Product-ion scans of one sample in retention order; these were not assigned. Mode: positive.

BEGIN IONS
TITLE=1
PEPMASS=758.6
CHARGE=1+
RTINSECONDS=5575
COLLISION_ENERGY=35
740.7 100
500.6 89
698.5 69
431.1 60
741.3 59
739.6 57
554.4 55
477.6 54
495.4 54
492.3 52
305.3 50
681.3 50
386.5 47
443.9 46
543.4 45
628.5 44
401.3 42
679.4 41
END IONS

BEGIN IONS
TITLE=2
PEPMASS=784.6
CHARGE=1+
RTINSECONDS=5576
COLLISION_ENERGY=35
439.3 100
748.1 89
594.3 63
469.2 62
399.0 60
693.2 59
654.6 51
561.4 51
223.3 49
643.1 47
510.6 44
405.6 44
468.6 44
363.2 44
284.3 43
724.4 43
261.2 42
311.2 41
END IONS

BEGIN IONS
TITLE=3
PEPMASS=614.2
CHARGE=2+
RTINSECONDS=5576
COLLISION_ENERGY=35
597.4 100
595.7 80
572.0 79
579.4 60
509.6 51
547.1 49
539.5 47
367.3 47
513.5 44
349.7 43
281.2 39
568.6 38
596.5 37
396.1 36
382.5 36
309.3 36
307.2 35
572.9 33
END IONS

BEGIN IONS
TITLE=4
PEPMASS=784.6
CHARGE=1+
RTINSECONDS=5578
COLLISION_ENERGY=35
766.7 100
432.2 98
739.6 89
679.9 85
299.2 56
731.7 52
362.1 49
610.3 48
748.2 48
767.5 45
752.0 43
609.6 43
753.4 43
424.3 41
233.1 40
514.4 38
617.6 32
577.7 31
END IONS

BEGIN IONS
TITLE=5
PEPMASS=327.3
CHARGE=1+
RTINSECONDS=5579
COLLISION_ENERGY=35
310.2 100
309.6 21
282.3 11
250.3 7
214.1 7
292.2 6
228.2 5
213.2 4
297.2 4
END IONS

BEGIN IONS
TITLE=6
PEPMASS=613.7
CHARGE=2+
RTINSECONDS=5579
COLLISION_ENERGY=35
596.6 100
509.5 58
595.4 54
560.8 32
307.0 32
471.3 31
378.5 31
567.6 27
255.3 26
253.1 26
711.3 24
536.6 20
449.1 20
586.2 20
371.0 19
578.5 18
462.8 18
268.9 18
END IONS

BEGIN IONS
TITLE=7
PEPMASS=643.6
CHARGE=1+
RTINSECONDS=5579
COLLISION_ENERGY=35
627.3 100
626.4 52
459.2 42
523.3 39
600.9 37
432.2 30
608.5 28
643.4 24
595.3 24
490.5 21
480.4 19
581.5 19
556.7 17
264.9 17
609.3 15
337.5 15
447.3 14
419.3 13
END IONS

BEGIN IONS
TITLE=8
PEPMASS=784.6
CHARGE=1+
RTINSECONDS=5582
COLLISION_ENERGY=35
766.4 100
502.3 49
731.3 37
348.0 36
656.0 36
474.3 32
451.5 30
595.5 30
375.5 29
522.3 29
509.5 29
529.1 28
505.4 26
518.5 25
667.3 22
767.3 20
598.5 19
370.9 17
END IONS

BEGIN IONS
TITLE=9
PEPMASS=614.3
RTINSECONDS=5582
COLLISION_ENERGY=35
596.4 100
499.2 28
567.7 27
227.3 24
595.3 22
555.3 22
597.3 22
581.7 18
325.3 17
540.6 16
347.6 14
565.4 14
307.4 13
507.7 13
572.1 12
547.2 12
253.5 12
509.7 12
END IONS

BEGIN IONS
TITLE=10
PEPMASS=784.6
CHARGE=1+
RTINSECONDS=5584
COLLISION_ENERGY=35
766.5 100
599.8 25
398.2 22
768.1 17
286.3 13
540.6 12
699.5 12
747.6 12
502.3 11
696.7 10
624.7 9
723.9 8
496.2 8
394.5 8
526.0 7
663.6 7
537.2 7
522.7 6
END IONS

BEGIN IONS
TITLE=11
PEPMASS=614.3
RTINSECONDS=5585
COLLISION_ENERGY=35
596.3 100
227.2 74
595.3 54
564.9 52
597.3 46
383.1 41
568.7 40
555.6 35
583.0 33
567.7 29
260.1 23
455.4 22
309.1 21
432.1 20
465.2 20
389.4 19
572.2 18
591.9 16
END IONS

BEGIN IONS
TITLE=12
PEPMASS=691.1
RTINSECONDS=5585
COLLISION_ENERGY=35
673.5 100
672.5 43
485.1 34
645.6 25
644.2 24
369.3 21
655.6 21
327.3 20
349.1 20
279.0 19
545.3 19
589.7 17
445.4 17
287.1 17
593.2 17
647.8 16
531.7 16
312.3 16
END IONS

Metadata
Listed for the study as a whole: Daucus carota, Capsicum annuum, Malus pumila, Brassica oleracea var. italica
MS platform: LTQ-FT (Thermo Fisher Scientific)
Sample: isolate: KDRI2022_SE62_KP007; tissue: flesh of fruit; organism: Vitis sp.
Project: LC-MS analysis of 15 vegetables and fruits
